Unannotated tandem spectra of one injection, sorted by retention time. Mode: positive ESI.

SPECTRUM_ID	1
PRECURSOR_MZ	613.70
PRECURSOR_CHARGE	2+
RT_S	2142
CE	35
m/z, Intensity
271.19, 17
334.94, 24
434.26, 29
451.92, 50
455.00, 15
465.14, 29
516.08, 21
523.58, 47
553.81, 17
569.34, 32
596.37, 100
605.48, 26
832.45, 17
968.60, 18

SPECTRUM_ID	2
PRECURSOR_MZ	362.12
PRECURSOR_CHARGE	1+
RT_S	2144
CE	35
m/z, Intensity
253.03, 29
270.07, 4
281.09, 7
298.20, 9
299.13, 27
316.05, 100
344.04, 23
345.12, 13

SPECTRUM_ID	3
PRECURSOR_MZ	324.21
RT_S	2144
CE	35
m/z, Intensity
268.14, 100

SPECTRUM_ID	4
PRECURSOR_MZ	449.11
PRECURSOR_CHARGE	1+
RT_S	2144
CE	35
m/z, Intensity
287.10, 100

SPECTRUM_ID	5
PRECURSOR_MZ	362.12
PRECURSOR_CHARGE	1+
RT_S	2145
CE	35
m/z, Intensity
253.09, 4
254.14, 31
282.16, 8
299.18, 9
299.97, 33
316.24, 9
317.09, 100
345.08, 31
346.16, 13

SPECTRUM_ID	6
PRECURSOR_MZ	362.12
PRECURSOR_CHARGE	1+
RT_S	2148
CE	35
m/z, Intensity
253.08, 30
270.19, 4
281.11, 8
298.39, 12
299.07, 28
316.14, 100
344.01, 27
345.07, 13

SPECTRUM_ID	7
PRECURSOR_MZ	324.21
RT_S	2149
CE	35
m/z, Intensity
212.12, 4
268.17, 100

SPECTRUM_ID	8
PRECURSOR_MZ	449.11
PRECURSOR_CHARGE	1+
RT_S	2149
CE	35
m/z, Intensity
287.03, 100

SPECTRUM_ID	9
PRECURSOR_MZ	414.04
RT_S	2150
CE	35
m/z, Intensity
251.91, 4
294.02, 17
301.20, 7
324.00, 100
369.23, 5
395.34, 10
396.07, 21
404.54, 4

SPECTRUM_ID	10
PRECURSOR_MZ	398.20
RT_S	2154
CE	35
m/z, Intensity
182.92, 4
201.01, 15
219.07, 36
258.67, 26
266.08, 4
294.88, 100
312.69, 10
362.83, 12
380.20, 19
381.25, 6

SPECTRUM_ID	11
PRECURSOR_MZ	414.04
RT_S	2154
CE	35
m/z, Intensity
251.91, 6
293.96, 18
301.14, 14
323.99, 100
395.42, 16
396.08, 20

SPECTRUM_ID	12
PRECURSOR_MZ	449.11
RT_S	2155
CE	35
m/z, Intensity
287.06, 100

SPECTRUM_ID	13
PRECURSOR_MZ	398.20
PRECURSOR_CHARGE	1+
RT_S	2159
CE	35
m/z, Intensity
165.05, 7
183.03, 9
200.91, 23
218.44, 6
219.06, 64
249.01, 13
258.13, 7
258.86, 26
294.23, 12
294.99, 100
312.71, 8
362.91, 7
380.16, 20
381.21, 7

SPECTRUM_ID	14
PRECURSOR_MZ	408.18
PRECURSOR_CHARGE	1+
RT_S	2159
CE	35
m/z, Intensity
161.96, 11
262.11, 36
279.17, 100
333.23, 11

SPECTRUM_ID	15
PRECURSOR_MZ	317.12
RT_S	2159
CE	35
m/z, Intensity
154.95, 37
184.97, 100
203.05, 33
276.08, 9
298.47, 5
299.11, 12

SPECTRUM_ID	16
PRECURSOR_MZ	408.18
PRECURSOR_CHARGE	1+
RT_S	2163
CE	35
m/z, Intensity
161.99, 11
262.01, 42
279.10, 100
333.19, 11

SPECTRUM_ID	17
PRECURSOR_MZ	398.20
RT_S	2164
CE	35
m/z, Intensity
165.01, 7
183.06, 14
201.02, 18
219.12, 100
230.94, 5
249.09, 8
258.78, 25
294.35, 8
295.02, 57
308.19, 5
312.77, 9
362.39, 9
380.11, 26
381.05, 11

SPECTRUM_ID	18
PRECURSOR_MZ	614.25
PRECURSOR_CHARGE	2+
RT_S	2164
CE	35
m/z, Intensity
305.55, 21
307.60, 29
409.14, 16
485.53, 22
494.20, 22
524.08, 100
524.85, 16
533.36, 27
552.31, 15
567.76, 30
595.89, 52
596.59, 14
695.38, 39
881.77, 20

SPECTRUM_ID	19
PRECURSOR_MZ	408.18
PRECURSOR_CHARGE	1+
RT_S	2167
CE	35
m/z, Intensity
161.99, 12
262.01, 38
279.08, 100
333.18, 10

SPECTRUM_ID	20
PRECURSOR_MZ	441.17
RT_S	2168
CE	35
m/z, Intensity
184.91, 7
200.89, 16
202.06, 6
203.01, 22
205.05, 6
247.13, 12
259.04, 73
279.22, 100
280.27, 6
321.01, 6
328.43, 5
411.38, 25
423.22, 7
426.24, 37

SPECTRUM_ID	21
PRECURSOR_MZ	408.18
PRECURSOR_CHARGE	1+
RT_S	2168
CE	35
m/z, Intensity
161.95, 12
162.91, 4
262.01, 30
263.12, 39
279.11, 67
280.10, 100
333.29, 8
334.23, 15
391.25, 7

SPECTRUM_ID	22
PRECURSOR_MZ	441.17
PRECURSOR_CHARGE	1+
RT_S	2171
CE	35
m/z, Intensity
185.09, 9
201.03, 6
202.00, 11
203.00, 24
204.14, 5
205.13, 8
259.08, 65
265.11, 5
279.09, 100
280.18, 6
321.29, 9
411.35, 14
423.12, 8
426.24, 27

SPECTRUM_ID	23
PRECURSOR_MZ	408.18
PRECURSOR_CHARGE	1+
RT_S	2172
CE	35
m/z, Intensity
161.96, 12
162.89, 6
262.00, 29
263.09, 36
279.05, 72
280.10, 100
333.16, 6
334.26, 15
391.29, 5

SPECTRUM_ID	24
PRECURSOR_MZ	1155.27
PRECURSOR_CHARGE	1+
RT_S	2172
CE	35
m/z, Intensity
347.14, 30
431.27, 18
433.39, 26
577.15, 46
672.00, 30
713.17, 58
740.96, 32
903.29, 38
955.30, 29
987.34, 100
1008.37, 18
1029.28, 35
1078.92, 71
1137.21, 24

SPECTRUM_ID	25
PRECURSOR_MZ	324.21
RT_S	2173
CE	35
m/z, Intensity
268.17, 100

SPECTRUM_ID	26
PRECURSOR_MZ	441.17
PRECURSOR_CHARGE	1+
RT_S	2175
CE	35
m/z, Intensity
185.04, 6
201.01, 14
202.00, 7
203.06, 24
204.05, 4
247.10, 11
259.02, 82
263.07, 4
265.13, 5
279.13, 100
321.15, 7
350.93, 5
411.12, 22
426.16, 38

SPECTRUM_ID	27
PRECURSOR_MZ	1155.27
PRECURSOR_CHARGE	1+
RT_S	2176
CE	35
m/z, Intensity
391.33, 34
410.07, 57
433.51, 51
451.29, 100
543.01, 26
741.25, 40
817.24, 46
931.78, 69
964.73, 31
972.68, 16
1069.70, 49
1127.22, 28

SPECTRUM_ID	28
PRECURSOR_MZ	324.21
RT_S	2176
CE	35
m/z, Intensity
268.15, 100

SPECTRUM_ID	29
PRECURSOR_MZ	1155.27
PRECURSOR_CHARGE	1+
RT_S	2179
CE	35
m/z, Intensity
395.19, 12
501.37, 21
576.28, 23
578.13, 38
621.35, 21
673.29, 30
677.17, 63
713.24, 49
846.79, 12
858.70, 55
983.99, 20
1003.64, 72
1078.14, 100
1136.17, 60

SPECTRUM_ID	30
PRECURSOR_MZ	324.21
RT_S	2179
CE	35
m/z, Intensity
268.15, 100

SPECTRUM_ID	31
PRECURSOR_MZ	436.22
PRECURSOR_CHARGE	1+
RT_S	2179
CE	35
m/z, Intensity
149.09, 4
227.11, 6
257.05, 100
261.54, 8
274.16, 6
344.98, 7
346.37, 6
361.14, 9
390.62, 22
391.23, 59
399.84, 6
418.37, 54
419.14, 14

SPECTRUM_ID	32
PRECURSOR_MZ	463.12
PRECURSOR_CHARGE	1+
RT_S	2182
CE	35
m/z, Intensity
301.10, 100

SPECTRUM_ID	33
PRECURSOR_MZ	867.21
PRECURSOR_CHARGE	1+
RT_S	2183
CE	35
m/z, Intensity
271.24, 17
286.92, 18
407.04, 16
408.12, 26
409.05, 17
427.21, 25
577.02, 68
578.06, 93
579.09, 100
581.11, 28
698.27, 19
699.53, 26
701.25, 30
716.16, 45

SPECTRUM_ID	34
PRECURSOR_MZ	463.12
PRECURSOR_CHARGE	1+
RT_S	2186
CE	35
m/z, Intensity
301.10, 100

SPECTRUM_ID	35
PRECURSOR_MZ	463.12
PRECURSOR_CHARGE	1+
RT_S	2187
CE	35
m/z, Intensity
301.13, 100
302.12, 96

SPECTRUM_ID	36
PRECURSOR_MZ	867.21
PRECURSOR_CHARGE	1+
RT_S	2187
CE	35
m/z, Intensity
408.59, 23
410.35, 27
424.67, 25
425.73, 43
437.28, 26
541.07, 25
576.95, 49
578.08, 100
579.06, 89
580.12, 23
581.08, 21
590.20, 21
716.15, 27
716.93, 24

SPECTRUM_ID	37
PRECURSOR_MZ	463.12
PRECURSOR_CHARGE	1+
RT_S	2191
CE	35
m/z, Intensity
301.08, 100

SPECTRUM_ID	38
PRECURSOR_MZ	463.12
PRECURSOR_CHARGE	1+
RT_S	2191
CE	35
m/z, Intensity
301.13, 100
302.13, 91

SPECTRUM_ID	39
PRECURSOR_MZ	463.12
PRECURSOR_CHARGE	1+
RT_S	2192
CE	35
m/z, Intensity
301.11, 60
302.08, 100
303.11, 91

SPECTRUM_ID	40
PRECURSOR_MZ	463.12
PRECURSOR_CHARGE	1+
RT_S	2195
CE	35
m/z, Intensity
301.09, 73
302.08, 100

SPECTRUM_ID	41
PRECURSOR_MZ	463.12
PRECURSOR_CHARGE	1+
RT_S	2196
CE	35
m/z, Intensity
301.10, 60
302.15, 100
303.13, 75

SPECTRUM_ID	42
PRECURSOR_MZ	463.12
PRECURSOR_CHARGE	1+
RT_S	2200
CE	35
m/z, Intensity
301.10, 62
302.14, 100
303.12, 71

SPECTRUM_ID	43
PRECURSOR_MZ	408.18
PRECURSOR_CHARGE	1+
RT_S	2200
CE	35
m/z, Intensity
161.92, 12
261.97, 31
279.09, 100
333.17, 6

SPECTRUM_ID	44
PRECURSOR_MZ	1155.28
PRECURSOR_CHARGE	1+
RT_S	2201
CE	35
m/z, Intensity
437.29, 47
577.33, 30
695.59, 30
697.08, 27
741.16, 57
876.20, 22
991.96, 100
1002.80, 61
1083.16, 38
1121.95, 21
1137.31, 83

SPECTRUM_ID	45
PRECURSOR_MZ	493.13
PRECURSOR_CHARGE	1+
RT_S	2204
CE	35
m/z, Intensity
331.10, 100

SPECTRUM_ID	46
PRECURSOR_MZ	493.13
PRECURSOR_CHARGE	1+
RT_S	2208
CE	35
m/z, Intensity
331.07, 100

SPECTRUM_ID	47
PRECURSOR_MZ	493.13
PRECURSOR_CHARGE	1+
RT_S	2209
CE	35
m/z, Intensity
331.12, 61
332.14, 100

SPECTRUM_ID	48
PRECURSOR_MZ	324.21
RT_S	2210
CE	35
m/z, Intensity
268.15, 100

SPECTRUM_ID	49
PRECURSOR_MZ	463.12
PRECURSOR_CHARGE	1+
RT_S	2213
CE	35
m/z, Intensity
301.09, 100

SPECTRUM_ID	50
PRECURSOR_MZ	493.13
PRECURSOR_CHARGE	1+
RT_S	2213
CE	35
m/z, Intensity
331.10, 100

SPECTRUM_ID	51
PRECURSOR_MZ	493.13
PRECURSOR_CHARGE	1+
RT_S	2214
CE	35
m/z, Intensity
331.15, 99
332.12, 100

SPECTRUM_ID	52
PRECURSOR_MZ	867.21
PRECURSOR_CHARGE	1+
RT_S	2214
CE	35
m/z, Intensity
409.16, 29
561.38, 28
572.24, 33
577.15, 83
578.05, 92
579.00, 100
579.97, 33
580.98, 30
590.27, 34
698.24, 36
699.17, 63
716.19, 72
717.26, 37
850.10, 26

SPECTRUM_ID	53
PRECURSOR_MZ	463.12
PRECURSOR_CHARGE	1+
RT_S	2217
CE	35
m/z, Intensity
301.08, 100

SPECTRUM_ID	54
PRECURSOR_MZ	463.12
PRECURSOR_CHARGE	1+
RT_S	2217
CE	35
m/z, Intensity
301.09, 67
302.07, 100

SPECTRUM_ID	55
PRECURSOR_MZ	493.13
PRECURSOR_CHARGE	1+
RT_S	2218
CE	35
m/z, Intensity
331.13, 52
332.14, 100

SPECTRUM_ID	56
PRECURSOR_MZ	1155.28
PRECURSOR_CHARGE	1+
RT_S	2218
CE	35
m/z, Intensity
406.96, 84
535.02, 17
561.21, 19
577.53, 73
579.44, 17
678.41, 61
695.05, 19
721.24, 15
738.87, 17
745.05, 21
948.50, 32
973.98, 100
991.90, 24
1003.26, 16

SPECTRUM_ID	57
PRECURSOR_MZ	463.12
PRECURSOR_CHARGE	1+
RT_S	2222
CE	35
m/z, Intensity
301.06, 100

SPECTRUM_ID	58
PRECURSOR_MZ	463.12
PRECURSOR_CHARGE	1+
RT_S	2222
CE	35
m/z, Intensity
301.14, 100
302.13, 92

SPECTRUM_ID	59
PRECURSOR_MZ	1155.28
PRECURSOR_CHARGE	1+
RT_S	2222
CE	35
m/z, Intensity
389.07, 44
406.97, 69
422.28, 41
425.21, 61
577.16, 87
579.33, 78
678.26, 33
840.84, 31
866.13, 34
867.15, 100
928.29, 34
956.42, 47
984.80, 45
1137.17, 45

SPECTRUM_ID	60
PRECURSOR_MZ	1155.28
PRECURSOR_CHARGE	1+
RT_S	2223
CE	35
m/z, Intensity
339.13, 24
425.29, 13
519.28, 14
576.61, 37
577.24, 100
578.22, 36
579.26, 85
587.15, 13
677.53, 14
699.07, 26
863.05, 13
867.07, 50
984.16, 13
1003.04, 16

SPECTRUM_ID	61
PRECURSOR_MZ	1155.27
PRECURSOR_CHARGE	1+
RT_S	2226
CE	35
m/z, Intensity
366.11, 12
409.08, 35
433.11, 11
451.38, 12
517.26, 14
577.10, 98
577.92, 13
579.23, 71
696.98, 33
699.21, 16
867.09, 100
921.64, 17
984.96, 52
985.87, 13

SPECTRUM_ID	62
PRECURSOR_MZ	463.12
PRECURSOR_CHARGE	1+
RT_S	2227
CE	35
m/z, Intensity
301.08, 57
302.10, 100

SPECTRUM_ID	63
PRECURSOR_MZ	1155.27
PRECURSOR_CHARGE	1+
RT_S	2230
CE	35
m/z, Intensity
407.30, 15
451.09, 14
558.67, 13
560.04, 10
577.14, 100
578.39, 9
579.18, 24
631.50, 14
695.59, 24
713.25, 10
715.37, 10
865.35, 13
867.19, 9
986.11, 12

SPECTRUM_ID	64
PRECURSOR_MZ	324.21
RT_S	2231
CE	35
m/z, Intensity
268.14, 100

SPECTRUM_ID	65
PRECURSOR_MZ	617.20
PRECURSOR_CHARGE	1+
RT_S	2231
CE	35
m/z, Intensity
199.08, 34
349.17, 54
361.22, 26
413.18, 19
435.39, 15
436.36, 32
437.39, 12
454.54, 48
455.32, 100
487.21, 27
488.05, 60
511.22, 58
527.15, 15
599.20, 24

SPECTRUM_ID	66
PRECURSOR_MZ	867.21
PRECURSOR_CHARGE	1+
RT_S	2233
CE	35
m/z, Intensity
409.32, 68
425.22, 23
427.09, 28
451.13, 42
517.22, 25
559.28, 43
571.11, 74
577.00, 82
579.12, 100
589.08, 59
697.12, 58
699.32, 22
715.07, 41
741.06, 47

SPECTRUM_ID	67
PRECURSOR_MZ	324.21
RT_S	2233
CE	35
m/z, Intensity
268.15, 100

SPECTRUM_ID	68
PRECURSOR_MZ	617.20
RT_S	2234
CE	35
m/z, Intensity
199.08, 29
349.23, 47
361.24, 16
412.11, 14
413.03, 36
435.50, 8
436.44, 23
453.51, 18
454.39, 53
455.27, 100
487.06, 19
488.19, 41
511.27, 56
599.31, 31

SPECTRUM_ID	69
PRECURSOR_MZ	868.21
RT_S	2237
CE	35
m/z, Intensity
407.22, 38
409.16, 40
427.09, 45
450.83, 48
571.16, 97
576.95, 100
578.15, 54
579.15, 94
580.25, 45
589.13, 65
590.32, 82
697.16, 93
715.15, 63
741.10, 71

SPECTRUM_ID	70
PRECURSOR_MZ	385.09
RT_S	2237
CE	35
m/z, Intensity
259.03, 11
265.01, 7
276.95, 38
282.03, 4
294.89, 74
306.91, 6
324.98, 58
337.04, 5
349.05, 37
366.97, 100

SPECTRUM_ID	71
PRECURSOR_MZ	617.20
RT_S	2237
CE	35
m/z, Intensity
199.09, 19
349.25, 39
361.15, 21
411.97, 16
412.95, 23
435.15, 12
436.30, 25
453.49, 13
454.47, 41
455.28, 100
487.20, 20
488.16, 48
511.22, 30
599.30, 21

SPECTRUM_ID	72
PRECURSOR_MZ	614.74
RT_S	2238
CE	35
m/z, Intensity
435.30, 78
453.31, 100

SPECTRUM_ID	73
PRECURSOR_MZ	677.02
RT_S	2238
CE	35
m/z, Intensity
218.15, 16
329.36, 27
478.10, 43
483.14, 31
507.15, 30
508.15, 25
514.44, 26
544.53, 26
599.39, 56
631.15, 100
631.87, 78
641.17, 40
653.59, 45
659.03, 83

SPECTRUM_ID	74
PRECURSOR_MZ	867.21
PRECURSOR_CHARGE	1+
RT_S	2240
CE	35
m/z, Intensity
407.16, 27
409.19, 51
427.22, 38
450.93, 31
571.37, 34
577.05, 100
577.95, 54
579.15, 88
580.17, 36
589.03, 58
590.13, 45
698.15, 28
741.23, 39
742.17, 34

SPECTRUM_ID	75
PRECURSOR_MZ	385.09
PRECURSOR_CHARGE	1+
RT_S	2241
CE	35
m/z, Intensity
258.94, 13
264.96, 5
276.92, 40
282.19, 4
294.92, 85
307.06, 8
325.06, 73
337.03, 5
348.99, 47
366.96, 100

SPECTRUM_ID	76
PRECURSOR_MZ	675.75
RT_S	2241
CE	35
m/z, Intensity
206.96, 38
339.09, 35
352.29, 27
372.36, 43
411.36, 63
481.32, 34
495.26, 84
508.08, 92
514.17, 33
523.23, 55
615.46, 33
633.78, 100
644.19, 61
658.19, 30

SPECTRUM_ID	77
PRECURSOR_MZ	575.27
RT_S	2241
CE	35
m/z, Intensity
233.19, 11
251.11, 11
287.04, 13
363.32, 8
365.27, 9
395.37, 18
413.12, 100
414.35, 13
423.09, 8
424.16, 15
455.22, 16
546.51, 14
557.20, 14
558.00, 19

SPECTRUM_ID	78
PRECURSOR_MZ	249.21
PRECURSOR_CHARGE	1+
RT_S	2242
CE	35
m/z, Intensity
100.92, 5
114.90, 37
116.90, 14
172.95, 100
174.98, 9
199.94, 5
203.02, 5
221.06, 6
231.04, 18

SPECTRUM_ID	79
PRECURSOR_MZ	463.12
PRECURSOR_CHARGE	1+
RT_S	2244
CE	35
m/z, Intensity
301.10, 100

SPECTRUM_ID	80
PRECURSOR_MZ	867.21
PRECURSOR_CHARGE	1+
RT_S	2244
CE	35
m/z, Intensity
410.29, 29
427.14, 37
451.26, 33
571.35, 59
577.05, 66
578.07, 46
579.09, 67
589.12, 100
590.14, 33
697.22, 31
698.35, 36
715.15, 48
716.01, 29
741.08, 46

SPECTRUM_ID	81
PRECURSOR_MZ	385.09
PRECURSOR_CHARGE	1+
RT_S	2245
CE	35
m/z, Intensity
259.01, 12
264.99, 7
276.97, 47
295.01, 83
307.00, 7
324.99, 67
331.06, 5
337.09, 6
348.98, 42
367.08, 100

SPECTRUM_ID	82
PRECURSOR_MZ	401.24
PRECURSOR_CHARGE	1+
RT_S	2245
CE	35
m/z, Intensity
158.08, 9
163.10, 13
175.07, 6
191.07, 10
305.35, 6
310.92, 12
322.26, 13
323.22, 14
327.29, 37
339.27, 100
348.29, 7
366.35, 18
383.24, 34
384.30, 21

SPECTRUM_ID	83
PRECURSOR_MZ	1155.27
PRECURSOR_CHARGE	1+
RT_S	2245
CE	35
m/z, Intensity
372.91, 10
567.29, 15
576.90, 100
579.21, 26
587.42, 16
703.31, 13
866.73, 35
943.22, 14
985.23, 37
992.24, 18
1003.20, 15
1007.37, 20
1077.51, 15
1136.32, 26

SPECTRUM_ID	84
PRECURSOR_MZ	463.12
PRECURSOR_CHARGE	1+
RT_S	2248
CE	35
m/z, Intensity
301.11, 100

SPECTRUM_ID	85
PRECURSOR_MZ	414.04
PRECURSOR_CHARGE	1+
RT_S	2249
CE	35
m/z, Intensity
294.04, 16
324.06, 100
395.76, 19

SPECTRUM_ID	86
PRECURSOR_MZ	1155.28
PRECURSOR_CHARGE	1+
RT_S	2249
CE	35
m/z, Intensity
409.37, 25
427.00, 20
557.39, 20
577.09, 100
579.13, 15
695.04, 27
866.97, 21
909.40, 27
984.72, 16
985.38, 18
987.06, 29
1017.50, 13
1112.42, 29
1119.41, 22

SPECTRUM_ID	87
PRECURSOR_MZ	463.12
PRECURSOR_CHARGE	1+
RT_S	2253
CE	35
m/z, Intensity
301.10, 100

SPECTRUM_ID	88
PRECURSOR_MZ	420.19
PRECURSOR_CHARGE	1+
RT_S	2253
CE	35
m/z, Intensity
174.96, 5
205.03, 6
223.00, 51
234.87, 5
240.68, 27
252.91, 8
258.26, 20
258.89, 42
270.69, 28
276.81, 7
294.45, 32
295.07, 100
402.31, 20
403.03, 16

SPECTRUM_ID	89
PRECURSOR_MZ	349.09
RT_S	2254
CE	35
m/z, Intensity
185.01, 100
186.96, 10
331.20, 7

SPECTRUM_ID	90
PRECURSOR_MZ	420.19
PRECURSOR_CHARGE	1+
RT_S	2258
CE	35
m/z, Intensity
132.88, 5
150.05, 4
205.03, 4
223.02, 39
240.65, 24
252.75, 11
258.13, 6
258.86, 44
270.80, 25
277.10, 6
294.86, 100
402.39, 23
403.04, 10

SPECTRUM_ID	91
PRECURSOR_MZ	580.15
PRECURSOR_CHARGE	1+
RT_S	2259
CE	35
m/z, Intensity
247.04, 25
271.07, 5
289.03, 13
291.01, 50
292.17, 8
301.04, 22
303.22, 5
409.12, 48
410.15, 14
411.24, 12
427.03, 100
428.13, 22
453.12, 7
561.10, 5

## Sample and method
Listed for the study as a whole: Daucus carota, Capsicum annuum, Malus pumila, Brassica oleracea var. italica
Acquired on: LTQ-FT (Thermo Fisher Scientific)
Sample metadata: organism: Vitis sp.; tissue: flesh of fruit; isolate: KDRI2022_SE62_KP007
Data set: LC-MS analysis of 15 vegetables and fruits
